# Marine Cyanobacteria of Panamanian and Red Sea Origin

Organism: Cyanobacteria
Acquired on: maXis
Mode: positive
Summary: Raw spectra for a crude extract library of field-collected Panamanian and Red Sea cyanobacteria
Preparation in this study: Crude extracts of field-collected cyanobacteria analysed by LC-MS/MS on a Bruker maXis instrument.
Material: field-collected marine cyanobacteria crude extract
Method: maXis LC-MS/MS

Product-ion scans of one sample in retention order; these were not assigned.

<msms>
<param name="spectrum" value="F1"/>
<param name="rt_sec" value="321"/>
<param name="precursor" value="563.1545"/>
<mz>121.0279 233.0821 274.0901 361.1364 362.1200 385.1327 389.1318 401.1279 413.1268 477.1601 479.1751 489.1564 490.1590 491.1713 505.1493 506.1635 507.1700 508.1710 517.1541 535.1660 536.1658 563.1586</mz>
<int>11.5 13.4 12.6 14.8 12.8 16.5 24.3 14.4 15.7 18.8 22.6 17.7 15.3 28.6 17.1 19.1 40.2 23.1 17.0 56.5 15.4 100.0</int>
</msms>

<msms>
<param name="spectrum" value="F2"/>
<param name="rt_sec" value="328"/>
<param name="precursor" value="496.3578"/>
<mz>131.0789 144.1024 199.0456 236.1486 237.1512 271.0314 331.0944 358.1016 404.0542 474.2002 494.2970 496.3630</mz>
<int>5.1 9.8 7.1 100.0 15.7 8.3 8.5 4.9 8.1 5.1 6.8 56.9</int>
</msms>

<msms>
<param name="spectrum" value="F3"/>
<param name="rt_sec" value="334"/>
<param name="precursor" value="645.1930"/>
<mz>312.0638 313.0667 330.0765 341.0996 389.1253 416.1134 418.1279 643.3062 645.1982</mz>
<int>100.0 15.1 2.2 2.3 2.5 2.5 2.4 2.5 21.1</int>
</msms>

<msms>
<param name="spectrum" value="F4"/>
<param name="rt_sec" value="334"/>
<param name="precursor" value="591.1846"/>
<mz>274.0861 371.1157 385.1317 396.1262 413.1315 477.1570 478.1654 488.1516 489.1591 505.1525 506.1602 507.1657 515.1190 517.1539 532.0888 533.1525 534.1559 535.1618 536.1696 546.1434 563.1876 591.1898</mz>
<int>12.4 10.4 27.9 10.8 11.7 28.2 12.8 11.2 13.2 29.5 12.8 11.2 10.2 9.6 9.5 12.4 60.2 27.1 11.2 13.5 17.4 100.0</int>
</msms>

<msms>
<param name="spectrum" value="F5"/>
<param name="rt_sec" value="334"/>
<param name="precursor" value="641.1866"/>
<mz>137.0588 195.0979 252.1049 257.0715 295.0742 312.0611 313.0643 327.0952 330.0671 340.0982 366.0961 389.1333 414.0496 417.1196 418.1326 507.1596 536.1612 591.1901 603.3725 609.1649 610.1642 638.4684</mz>
<int>15.5 10.6 6.7 7.4 7.6 100.0 16.6 9.3 8.0 7.8 8.1 11.2 6.8 9.7 7.6 9.1 8.1 8.0 6.3 15.8 7.4 7.6</int>
</msms>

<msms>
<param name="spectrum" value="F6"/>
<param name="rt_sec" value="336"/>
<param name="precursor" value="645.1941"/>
<mz>137.0581 293.2184 297.2439 309.1144 312.0630 313.0645 314.0701 327.0882 329.1070 330.0786 340.0961 342.1146 437.1930 479.1026 479.2354 493.6798 598.4969 600.2449 645.1978</mz>
<int>2.2 2.7 2.8 2.6 100.0 19.6 3.4 5.0 2.6 4.1 5.1 2.4 4.3 3.0 2.7 2.6 2.6 2.8 54.2</int>
</msms>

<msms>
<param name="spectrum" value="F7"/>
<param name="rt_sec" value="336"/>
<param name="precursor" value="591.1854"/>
<mz>271.0969 411.1088 415.1086 442.1662 460.1334 477.1590 478.1708 490.1624 491.1694 505.1547 506.1622 507.1645 508.1687 517.1506 519.1689 533.1524 534.1590 535.1602 536.1680 537.1818 546.1589 591.1890</mz>
<int>12.3 10.7 16.4 9.7 10.6 41.1 28.3 13.8 10.1 41.7 10.1 12.5 11.8 15.5 14.7 10.6 46.6 13.3 18.1 10.4 12.5 100.0</int>
</msms>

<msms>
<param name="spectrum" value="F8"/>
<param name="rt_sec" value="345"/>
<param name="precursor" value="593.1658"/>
<mz>121.0266 383.1161 384.1274 385.1318 386.1346 399.1192 411.1047 412.1205 413.1280 447.1353 464.1492 477.1595 478.1643 479.1669 487.1452 488.1500 505.1545 506.1602 507.1624 533.1473 534.1560 593.1702</mz>
<int>5.8 6.0 5.9 14.9 6.8 5.8 6.7 13.2 10.1 8.9 7.2 41.0 33.3 12.3 5.5 7.6 35.9 36.2 13.0 10.7 7.3 100.0</int>
</msms>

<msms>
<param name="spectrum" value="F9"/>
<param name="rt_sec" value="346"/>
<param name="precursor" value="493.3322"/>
<mz>144.1010 162.1114 163.1468 236.1476 237.1492 246.1455 298.0742 313.2796 337.1781 340.6766 375.1363 379.1986 436.0874 477.2056 478.3501 479.3875</mz>
<int>6.4 12.0 4.9 100.0 4.6 5.0 7.4 4.7 5.7 8.3 5.1 7.5 7.4 6.3 13.2 7.0</int>
</msms>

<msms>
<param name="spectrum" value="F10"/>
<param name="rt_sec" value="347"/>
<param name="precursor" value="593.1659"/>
<mz>121.0292 360.1197 383.1155 385.1328 386.1328 411.1087 412.1148 413.1252 447.1320 477.1586 478.1666 479.1665 487.1469 488.1490 489.1525 504.1454 505.1537 506.1607 507.1632 533.1469 534.1550 593.1705</mz>
<int>7.1 5.4 7.4 17.9 13.5 11.8 14.7 9.7 12.6 52.3 44.7 16.2 7.2 9.8 8.6 6.8 52.1 49.0 18.4 9.0 13.3 100.0</int>
</msms>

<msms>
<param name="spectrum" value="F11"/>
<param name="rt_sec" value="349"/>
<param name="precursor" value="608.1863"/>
<mz>137.0585 169.0976 373.1228 399.1107 400.1168 401.1189 411.1119 427.1155 428.1175 429.1221 430.1250 441.1318 444.1532 456.1062 471.1350 472.1373 473.1418 474.1485 534.1599 547.1539 561.1447 608.1832</mz>
<int>16.0 8.1 8.8 9.2 29.5 10.7 18.1 10.7 51.6 20.8 9.6 7.8 10.9 17.1 100.0 56.8 14.5 8.6 9.3 10.7 11.4 9.6</int>
</msms>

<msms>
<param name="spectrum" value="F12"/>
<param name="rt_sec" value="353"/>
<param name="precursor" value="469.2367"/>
<mz>87.0111 133.0974 162.1146 223.0948 236.1477 241.1012 251.1273 251.1617 252.1398 269.0377 326.1011 351.1742 351.2078 352.1791 400.1232 411.1027 428.1182 439.1073 439.6957 454.3538 467.2398 469.2397</mz>
<int>6.0 7.2 5.4 14.8 23.8 15.1 8.3 6.5 7.4 7.4 6.2 13.0 7.4 5.0 8.9 7.0 8.7 6.2 7.5 7.0 7.3 100.0</int>
</msms>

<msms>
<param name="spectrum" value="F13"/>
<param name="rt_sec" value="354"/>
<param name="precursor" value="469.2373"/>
<mz>144.1017 151.0720 223.0971 236.1499 241.0071 241.1058 242.1181 251.1257 269.0413 269.0732 269.1432 341.1573 351.1761 352.1836 400.1091 454.3568 467.2469 469.2408</mz>
<int>4.0 2.4 7.5 19.3 3.5 11.5 2.7 16.7 6.6 3.0 2.4 5.7 10.5 3.7 2.3 2.6 6.1 100.0</int>
</msms>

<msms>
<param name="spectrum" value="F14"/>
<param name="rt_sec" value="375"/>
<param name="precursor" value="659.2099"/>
<mz>137.0596 140.0783 140.8526 308.2810 312.0640 313.0661 314.0656 340.0907 341.0999 342.1138 389.1203 394.1534 403.1492 417.1223 431.1398 432.1485 520.1575 522.1738 549.7533 575.6284 624.1847 659.2161</mz>
<int>6.1 2.4 3.0 2.1 100.0 21.2 4.0 3.2 5.1 5.8 2.8 2.4 2.3 5.0 4.6 3.3 3.8 6.4 2.5 2.5 3.7 40.3</int>
</msms>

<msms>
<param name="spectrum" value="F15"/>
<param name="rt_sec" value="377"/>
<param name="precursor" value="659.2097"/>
<mz>137.0590 138.0604 140.0789 312.0638 313.0656 314.0740 330.0729 340.0935 341.1019 403.8224 414.8474 416.1082 417.1212 431.1376 432.1387 434.1541 445.1104 519.1599 520.1581 522.1699 614.3257 659.2142</mz>
<int>6.7 3.0 4.0 100.0 25.6 2.9 6.3 2.5 2.4 2.4 2.3 2.8 3.2 2.4 3.7 2.5 2.4 2.8 3.0 2.9 2.3 45.8</int>
</msms>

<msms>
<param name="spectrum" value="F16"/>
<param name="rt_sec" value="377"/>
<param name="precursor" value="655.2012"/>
<mz>137.0618 258.0417 312.0643 313.0687 326.0797 340.0929 365.2226 403.1505 406.1215 430.1275 431.1386 432.1463 433.1522 445.2348 519.1519 520.1607 522.1763 534.1486 547.3727 614.9963 619.2304 653.1616</mz>
<int>10.5 6.5 100.0 12.8 8.3 9.2 6.0 6.4 6.2 7.8 6.6 9.8 7.0 6.2 16.4 16.8 7.1 6.0 6.4 6.5 6.3 8.2</int>
</msms>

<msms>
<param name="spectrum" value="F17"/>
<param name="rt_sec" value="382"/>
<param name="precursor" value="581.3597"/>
<mz>231.1042 307.1337 359.1162 385.1240 387.0941 411.1126 433.1603 477.1557 478.1640 479.1711 504.1910 505.1540 506.1653 522.1753 535.1716 551.1896 552.2004 564.1904 565.2623 579.1915 579.2742 581.3649</mz>
<int>5.2 5.0 6.1 5.6 3.6 3.8 5.6 8.4 4.1 7.4 4.3 7.6 4.1 4.0 4.1 6.6 8.9 5.2 4.5 14.3 3.9 100.0</int>
</msms>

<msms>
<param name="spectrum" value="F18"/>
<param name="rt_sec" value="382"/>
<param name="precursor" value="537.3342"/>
<mz>111.0401 186.0855 374.7003 441.9257 535.2228 537.3373</mz>
<int>4.7 5.9 7.0 7.2 4.8 100.0</int>
</msms>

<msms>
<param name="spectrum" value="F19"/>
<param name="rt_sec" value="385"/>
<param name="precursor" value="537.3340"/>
<mz>125.8720 145.1045 171.0689 199.0874 252.1431 253.1420 272.1655 287.1354 313.0350 324.0458 393.1707 466.2458 517.1513 537.3396</mz>
<int>6.5 5.2 7.4 3.7 5.4 5.2 5.2 4.3 3.9 3.8 5.5 6.8 3.8 100.0</int>
</msms>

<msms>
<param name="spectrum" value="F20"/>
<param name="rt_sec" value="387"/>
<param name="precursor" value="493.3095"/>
<mz>142.0616 184.0827 200.1060 207.9278 215.0897 227.1274 236.1487 419.1789 437.1952 478.3517 491.1556 493.3106</mz>
<int>6.4 9.7 5.5 8.4 6.5 7.5 6.4 4.6 6.1 7.5 5.0 100.0</int>
</msms>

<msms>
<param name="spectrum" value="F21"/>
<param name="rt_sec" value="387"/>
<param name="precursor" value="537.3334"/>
<mz>95.0122 112.0533 156.0749 252.1420 358.0728 411.6653 517.1935 537.3406</mz>
<int>7.5 7.2 6.6 9.8 6.7 7.4 5.9 100.0</int>
</msms>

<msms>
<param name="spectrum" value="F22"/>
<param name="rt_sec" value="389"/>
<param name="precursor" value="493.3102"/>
<mz>105.0708 135.1128 183.0365 199.0964 215.9796 236.1457 241.0871 319.2453 321.1243 329.2773 343.2301 361.1365 362.1411 381.1970 392.1417 397.1396 417.1226 419.1743 421.1080 445.1630 491.1425 493.3114</mz>
<int>3.5 4.4 5.1 3.7 5.9 3.7 5.1 5.4 5.9 3.9 4.7 7.7 5.4 3.9 6.7 5.5 5.3 4.9 5.0 5.7 4.9 100.0</int>
</msms>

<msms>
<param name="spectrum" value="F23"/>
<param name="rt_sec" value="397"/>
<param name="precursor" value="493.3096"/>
<mz>142.0571 143.0776 236.1467 243.1212 246.1928 381.1897 432.1055 491.3122 493.3120</mz>
<int>4.7 6.6 7.8 6.0 6.5 4.6 6.0 3.9 100.0</int>
</msms>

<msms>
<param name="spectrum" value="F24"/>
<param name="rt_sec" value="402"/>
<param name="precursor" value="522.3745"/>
<mz>100.1106 108.0910 119.0880 130.9153 131.0678 144.1055 149.0334 159.1166 162.1120 184.0725 236.1480 237.1500 250.0897 349.1561 361.2788 368.0660 400.1818 419.1524 433.2856 504.3696 520.3618 522.3787</mz>
<int>3.5 5.8 4.2 4.9 4.7 5.5 4.7 9.2 6.2 4.8 42.0 4.2 7.3 4.3 5.8 4.4 4.5 4.5 5.2 4.0 4.3 100.0</int>
</msms>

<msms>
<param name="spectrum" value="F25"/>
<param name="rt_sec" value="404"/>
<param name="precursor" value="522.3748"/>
<mz>105.0687 120.0913 121.0953 139.1182 159.1152 161.1046 218.1392 236.1498 236.1884 237.1508 429.1257 480.4837 487.2272 498.4903 520.3169 520.3584 522.3757</mz>
<int>9.7 3.6 4.6 4.8 3.3 5.1 3.1 18.5 4.1 8.3 4.8 3.7 5.7 3.1 3.3 4.2 100.0</int>
</msms>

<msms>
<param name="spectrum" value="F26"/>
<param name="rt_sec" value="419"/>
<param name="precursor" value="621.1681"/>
<mz>158.1047 199.1215 202.0972 233.0737 257.0421 269.0461 275.2156 295.0538 310.7834 311.0917 312.0973 313.0949 313.1347 317.2119 329.1685 377.1361 378.1437 432.7509 534.1620 584.3454 608.2335 621.1765</mz>
<int>6.0 5.5 4.9 7.2 20.8 6.5 6.1 4.3 5.5 100.0 15.3 4.3 6.0 6.4 5.5 6.8 4.8 5.7 4.3 6.4 5.8 19.3</int>
</msms>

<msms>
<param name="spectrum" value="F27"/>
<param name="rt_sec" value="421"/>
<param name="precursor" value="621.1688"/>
<mz>91.0778 93.0701 137.0286 139.0714 159.1216 169.1054 184.0849 257.0457 258.0494 269.0830 293.0786 310.0908 311.0904 311.1527 312.0931 313.0988 317.2057 337.1950 534.1567 580.1844 618.3499 621.1757</mz>
<int>3.7 3.1 3.7 3.9 3.2 3.3 3.2 10.3 4.2 5.1 5.7 3.4 100.0 4.0 23.8 5.4 4.1 4.0 3.8 3.2 3.5 10.6</int>
</msms>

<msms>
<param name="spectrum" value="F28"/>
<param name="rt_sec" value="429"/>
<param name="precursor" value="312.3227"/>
<mz>59.0175 137.0289 149.0214 156.9863 207.0484 219.1682 237.1722 277.2152 294.3159 295.3199 295.3594 312.3239</mz>
<int>8.5 8.2 6.7 8.5 8.2 6.3 8.9 8.6 95.1 26.1 6.2 100.0</int>
</msms>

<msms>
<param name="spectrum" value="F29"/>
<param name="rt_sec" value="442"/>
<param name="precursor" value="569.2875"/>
<mz>127.0394 141.1216 213.9416 223.0954 233.0262 241.1048 251.1247 291.2283 301.1450 323.1450 324.1483 327.1415 341.1567 342.1640 343.1848 351.1759 352.1822 405.0782 441.2120 451.2308 567.2727 569.2915</mz>
<int>5.8 5.4 6.1 20.1 5.3 13.2 14.0 11.8 5.6 14.5 6.0 5.6 18.7 13.6 5.7 28.5 7.1 5.4 11.8 17.1 4.6 100.0</int>
</msms>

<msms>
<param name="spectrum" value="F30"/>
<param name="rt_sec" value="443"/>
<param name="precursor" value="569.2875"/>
<mz>107.0472 113.0597 151.0708 189.1572 223.0945 224.1006 241.1063 251.1251 252.1244 291.2243 317.2054 323.1461 324.1425 341.1530 351.1776 352.1756 421.1878 441.2081 451.2380 452.2340 567.3368 569.2914</mz>
<int>8.2 5.2 4.2 5.0 21.8 6.2 35.7 18.3 6.6 6.6 4.8 10.4 4.1 11.1 29.8 5.1 4.0 5.4 10.4 5.4 5.7 100.0</int>
</msms>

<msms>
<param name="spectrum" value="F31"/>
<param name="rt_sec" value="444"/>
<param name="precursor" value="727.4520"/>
<mz>577.0600 724.5016 727.4568</mz>
<int>4.4 2.7 100.0</int>
</msms>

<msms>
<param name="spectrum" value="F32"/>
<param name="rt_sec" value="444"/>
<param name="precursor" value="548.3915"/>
<mz>129.0924 183.1011 186.0816 194.0740 199.2139 201.1125 219.1201 236.1504 237.1585 301.1659 403.2348 417.1749 484.0931 501.2210 528.2480 529.3702 530.3842 531.3630 546.1578 546.3931 548.3931</mz>
<int>12.0 9.8 19.8 15.4 13.8 9.1 12.0 33.6 17.2 18.9 13.4 13.4 14.9 10.7 9.6 30.1 13.4 12.2 9.4 17.4 100.0</int>
</msms>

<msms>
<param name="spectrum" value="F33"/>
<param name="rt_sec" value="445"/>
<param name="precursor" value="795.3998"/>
<mz>120.0794 164.0681 217.1333 219.1491 233.1624 245.1264 246.1347 247.1411 291.1334 311.1393 339.1353 340.1396 344.1972 345.1976 365.1851 392.2017 393.1800 436.1840 438.2144 507.2603 654.3314 795.4082</mz>
<int>12.3 10.6 48.2 11.0 11.3 97.8 19.1 15.3 20.7 33.5 15.4 10.6 72.4 16.4 15.6 13.4 33.4 13.0 10.9 11.9 10.9 100.0</int>
</msms>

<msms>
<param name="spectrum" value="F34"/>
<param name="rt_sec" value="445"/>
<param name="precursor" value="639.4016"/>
<mz>153.0244 199.0890 302.1154 311.0843 313.3547 327.0850 340.1187 361.2417 365.0955 486.1666 527.3505 546.1512 553.2960 597.3999 619.4398 621.3168 637.1649 637.3546 639.4064</mz>
<int>3.6 2.8 3.6 7.8 3.6 3.8 3.6 4.5 4.3 2.5 4.1 2.4 3.3 3.7 4.3 3.5 4.9 3.6 100.0</int>
</msms>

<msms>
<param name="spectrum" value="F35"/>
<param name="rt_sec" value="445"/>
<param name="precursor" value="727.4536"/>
<mz>283.1573 286.3056 360.1871 375.1949 375.2623 417.1769 610.6189 723.5151 727.4581</mz>
<int>5.3 4.3 5.4 5.2 6.2 7.0 5.8 3.5 100.0</int>
</msms>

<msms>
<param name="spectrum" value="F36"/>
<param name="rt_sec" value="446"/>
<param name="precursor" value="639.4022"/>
<mz>199.0945 214.1130 236.1199 243.1202 251.1256 257.0427 260.0230 311.0880 315.1853 327.0895 361.2312 362.2446 373.1465 399.2290 436.2330 447.1337 535.1740 536.9304 566.6260 637.1523 637.3735 639.4078</mz>
<int>2.1 2.1 3.0 2.2 3.4 2.1 2.9 3.0 2.3 2.1 3.8 2.0 2.5 3.8 4.1 3.4 2.4 2.9 2.8 2.9 2.2 100.0</int>
</msms>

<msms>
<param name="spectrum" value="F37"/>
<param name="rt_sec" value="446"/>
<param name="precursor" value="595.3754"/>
<mz>170.0935 186.0817 199.0934 230.1056 257.1373 269.1364 301.1371 347.1593 415.1703 509.2659 523.2885 534.1412 576.2533 592.4264 595.3802</mz>
<int>3.1 3.2 6.0 3.4 3.0 4.8 3.5 4.2 3.1 10.3 6.0 4.9 4.7 3.1 100.0</int>
</msms>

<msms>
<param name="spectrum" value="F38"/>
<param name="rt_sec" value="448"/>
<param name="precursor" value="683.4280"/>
<mz>151.0784 152.0763 214.1190 291.0903 312.3299 359.1388 361.2410 375.2508 389.1216 405.1157 417.1285 418.1270 533.1696 534.1735 681.4166 681.4766 683.4329</mz>
<int>2.4 2.9 3.4 3.4 2.3 3.7 3.0 2.6 2.6 3.4 2.6 2.6 8.2 2.2 2.3 2.3 100.0</int>
</msms>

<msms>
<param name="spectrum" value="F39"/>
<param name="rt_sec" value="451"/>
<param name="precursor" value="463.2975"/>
<mz>121.0664 133.0876 142.0623 156.0738 163.1458 165.0921 199.0915 328.9954 337.1568 338.1748 377.1801 395.1886 400.0586 460.3926 460.7676 461.1524 463.3008</mz>
<int>4.3 4.9 4.0 5.2 4.4 2.7 8.2 4.7 5.2 3.3 4.7 4.9 4.2 3.2 4.7 3.5 100.0</int>
</msms>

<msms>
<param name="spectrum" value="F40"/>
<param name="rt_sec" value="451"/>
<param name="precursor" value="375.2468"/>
<mz>192.0459 315.2008 320.1454 331.2295 338.9758 368.0509 372.7190 375.2520</mz>
<int>7.3 4.6 7.4 5.6 7.9 7.0 11.3 100.0</int>
</msms>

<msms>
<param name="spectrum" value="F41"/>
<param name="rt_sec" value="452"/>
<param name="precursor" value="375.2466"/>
<mz>154.0564 223.0875 302.0779 333.1825 348.6672 372.7160 375.2504</mz>
<int>5.3 6.3 5.7 5.5 5.7 4.7 100.0</int>
</msms>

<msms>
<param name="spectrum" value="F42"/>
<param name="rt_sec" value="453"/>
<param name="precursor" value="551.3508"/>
<mz>155.0702 156.0725 157.0836 184.1093 185.0831 186.0860 230.1096 236.1500 238.1536 243.1256 259.1164 265.1477 287.1433 295.8023 337.1522 432.0066 453.2881 465.2412 466.2446 548.3976 549.3962 551.3547</mz>
<int>1.8 1.2 2.1 1.9 1.4 4.1 1.6 4.4 1.5 1.6 1.8 1.2 3.1 1.7 1.2 1.5 1.1 4.2 4.2 2.8 3.8 100.0</int>
</msms>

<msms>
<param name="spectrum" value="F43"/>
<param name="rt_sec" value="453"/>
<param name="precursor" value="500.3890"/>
<mz>122.0129 144.1033 145.0734 155.0710 160.0739 187.1115 221.8860 236.1487 237.1549 291.2281 301.1407 339.2851 341.2135 359.2054 444.1656 483.3458 484.2789 485.3438 486.3482 497.2607 500.3943</mz>
<int>5.7 7.4 5.8 3.8 5.5 6.2 5.5 100.0 16.9 8.4 4.9 7.4 3.7 13.6 5.6 6.1 6.0 17.6 9.9 3.6 97.5</int>
</msms>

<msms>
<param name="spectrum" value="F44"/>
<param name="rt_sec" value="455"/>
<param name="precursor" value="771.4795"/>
<mz>213.1598 247.2050 248.2038 366.2329 375.2582 391.1855 752.4476 767.5449 768.5538 771.4847</mz>
<int>5.9 5.2 2.8 3.7 5.4 5.3 2.9 3.3 5.4 100.0</int>
</msms>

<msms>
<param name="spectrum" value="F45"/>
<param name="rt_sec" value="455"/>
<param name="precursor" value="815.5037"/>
<mz>163.1406 179.1381 190.1066 322.1442 328.1912 368.1308 393.1272 453.3050 455.2827 531.1530 811.5585 813.5771 815.5113</mz>
<int>5.2 3.8 2.9 3.2 5.3 4.2 4.8 3.7 5.9 4.8 8.0 3.9 100.0</int>
</msms>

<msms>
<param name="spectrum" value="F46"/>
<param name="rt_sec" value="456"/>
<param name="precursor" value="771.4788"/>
<mz>147.0778 169.0612 297.1407 356.1670 375.2498 461.3067 466.2647 576.3193 610.4072 685.3654 752.5134 767.5325 768.5279 771.4841</mz>
<int>3.8 3.5 3.4 4.6 3.0 3.4 2.3 3.4 3.2 2.4 2.3 4.7 4.9 100.0</int>
</msms>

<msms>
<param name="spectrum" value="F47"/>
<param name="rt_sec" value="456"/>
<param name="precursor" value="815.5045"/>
<mz>190.1093 311.0748 341.1280 351.1081 480.6682 539.2877 688.9138 811.5602 812.5530 813.4218 815.5111</mz>
<int>3.7 3.4 5.1 3.7 4.4 3.8 4.8 3.3 6.0 3.1 100.0</int>
</msms>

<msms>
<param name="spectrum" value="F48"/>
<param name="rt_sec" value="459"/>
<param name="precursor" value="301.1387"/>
<mz>109.1009 110.1037 127.0078 221.2459 224.0950 245.0761 301.1397</mz>
<int>5.7 6.7 6.8 6.8 6.7 5.5 100.0</int>
</msms>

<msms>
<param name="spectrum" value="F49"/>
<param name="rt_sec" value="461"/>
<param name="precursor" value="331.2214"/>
<mz>159.1189 191.1757 240.2673 280.1733 287.1530 289.1464 307.1584 328.6882 331.2242</mz>
<int>7.0 6.2 8.1 6.1 8.0 7.2 14.6 6.7 100.0</int>
</msms>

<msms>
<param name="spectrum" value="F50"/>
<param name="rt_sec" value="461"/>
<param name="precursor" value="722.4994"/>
<mz>121.0655 133.0890 159.0791 239.1517 247.2059 248.2094 291.2312 306.1752 311.0848 313.2664 316.1683 333.0699 335.2628 339.0962 375.2465 395.1815 397.1515 415.1169 705.4762 709.4901 720.4385 722.5067</mz>
<int>8.8 6.5 7.2 9.1 17.2 7.6 18.3 7.0 12.8 6.7 10.5 11.7 6.7 8.7 28.3 6.8 12.5 7.2 16.0 7.2 8.1 100.0</int>
</msms>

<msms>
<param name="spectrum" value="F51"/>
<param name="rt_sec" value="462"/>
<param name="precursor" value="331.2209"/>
<mz>141.0437 289.1438 328.6909 329.1842 331.2244</mz>
<int>4.7 4.2 6.0 3.7 100.0</int>
</msms>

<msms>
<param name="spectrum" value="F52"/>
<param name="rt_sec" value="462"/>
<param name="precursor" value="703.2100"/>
<mz>221.1467 246.1284 257.0432 265.1609 269.0466 285.0314 287.0597 291.2296 311.0923 312.0975 340.0897 375.2581 391.1918 392.2366 393.1322 394.1267 395.1390 579.8922 667.8635 699.3914 701.3988 703.2190</mz>
<int>8.5 5.9 6.7 5.9 7.4 5.2 5.6 8.0 100.0 28.4 8.2 13.2 5.2 5.2 7.0 4.8 16.9 5.2 5.2 5.5 9.1 28.9</int>
</msms>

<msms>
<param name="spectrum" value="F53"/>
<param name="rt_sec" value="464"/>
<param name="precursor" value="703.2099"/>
<mz>121.0634 137.1011 142.0659 257.0435 269.0431 311.0909 312.0957 313.1039 335.2633 339.0881 340.0932 347.2310 375.2464 376.2629 393.1301 395.1490 454.1952 533.6952 633.0149 655.3588 689.4329 703.2152</mz>
<int>5.4 5.7 5.2 5.9 9.1 100.0 14.6 3.9 4.4 7.6 5.3 5.3 9.8 4.4 10.5 10.2 3.8 5.9 5.6 5.8 6.3 8.2</int>
</msms>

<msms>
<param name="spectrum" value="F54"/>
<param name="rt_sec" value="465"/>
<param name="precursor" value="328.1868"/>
<mz>139.0502 183.0993 207.0526 208.2320 256.1155 289.1469 295.1135 310.3098 328.1914</mz>
<int>28.0 41.9 21.5 31.7 30.6 44.6 26.9 32.3 100.0</int>
</msms>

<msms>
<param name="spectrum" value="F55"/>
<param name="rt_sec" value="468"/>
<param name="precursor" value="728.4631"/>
<mz>150.1007 158.0785 172.0974 190.1072 191.1072 208.1202 236.0374 317.7301 322.1445 331.2300 333.2331 363.0998 375.2500 376.2508 377.2401 391.2565 421.2798 437.2223 500.1750 562.3403 692.4943 728.4730</mz>
<int>6.4 4.8 4.8 25.4 5.3 8.1 6.7 6.3 7.6 6.1 6.2 6.5 100.0 30.0 10.0 8.7 5.5 9.5 6.3 6.3 5.2 48.6</int>
</msms>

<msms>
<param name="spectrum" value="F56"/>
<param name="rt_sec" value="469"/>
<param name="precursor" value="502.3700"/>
<mz>121.0657 133.0855 136.0831 137.1338 144.0997 155.0759 165.0915 177.1121 236.1502 237.1497 238.1520 247.2048 251.1972 291.2289 359.2069 360.2080 482.3900 485.3488 486.3506 487.3400 500.3950 502.3707</mz>
<int>21.1 14.3 13.0 12.0 12.9 8.7 15.3 10.4 48.9 18.8 12.5 18.8 11.8 10.8 33.5 11.1 10.1 100.0 40.6 18.3 89.9 46.2</int>
</msms>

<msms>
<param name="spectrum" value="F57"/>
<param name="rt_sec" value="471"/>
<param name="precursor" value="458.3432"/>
<mz>121.0640 133.0881 147.0828 148.0491 161.0692 165.0879 196.1214 213.1568 284.1690 289.1476 315.1787 316.1849 330.7133 336.1946 409.0667 418.2243 441.3202 441.3743 442.3207 443.3388 455.2922 458.3380</mz>
<int>17.5 11.8 11.2 11.8 9.8 18.7 9.8 17.5 10.5 12.0 100.0 23.8 12.0 11.0 10.6 10.1 68.8 11.3 34.1 14.6 20.4 16.8</int>
</msms>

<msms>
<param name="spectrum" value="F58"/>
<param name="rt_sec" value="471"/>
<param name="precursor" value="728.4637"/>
<mz>135.8812 148.0941 174.0901 190.1049 273.1637 303.1708 331.2223 373.7653 375.2513 376.2546 377.2575 419.1463 439.3053 452.8077 456.2970 479.2635 479.3170 725.5162 726.3608 728.4650</mz>
<int>7.0 9.5 4.4 9.1 6.4 6.3 8.5 6.3 100.0 30.3 10.1 4.5 4.5 6.2 4.6 6.2 4.8 5.5 4.3 41.6</int>
</msms>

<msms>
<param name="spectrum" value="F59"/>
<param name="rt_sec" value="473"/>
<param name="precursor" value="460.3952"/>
<mz>111.0420 142.0559 156.0763 171.0623 175.1138 177.1152 186.0862 199.0937 209.1168 215.0862 243.1189 247.2091 291.2309 315.1811 316.1834 337.1635 363.1711 377.1947 441.3208 442.3329 458.3457 460.3986</mz>
<int>6.2 6.0 9.3 4.5 4.9 4.5 13.7 8.4 4.9 4.5 4.7 5.2 6.7 31.6 11.0 10.3 5.8 9.2 33.7 11.3 14.1 100.0</int>
</msms>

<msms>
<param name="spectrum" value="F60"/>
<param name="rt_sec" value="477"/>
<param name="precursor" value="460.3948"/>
<mz>111.0414 129.0739 156.0766 162.1126 163.0441 171.0636 215.0961 237.1511 243.1204 248.1156 315.1810 316.1822 337.1634 339.0805 391.2799 415.1713 441.3207 442.3214 444.3469 458.2679 458.3484 460.3982</mz>
<int>8.1 5.9 7.9 4.5 5.1 6.1 4.8 4.7 5.8 5.3 14.5 7.3 6.2 7.3 5.2 5.9 9.1 5.7 3.9 4.9 6.6 100.0</int>
</msms>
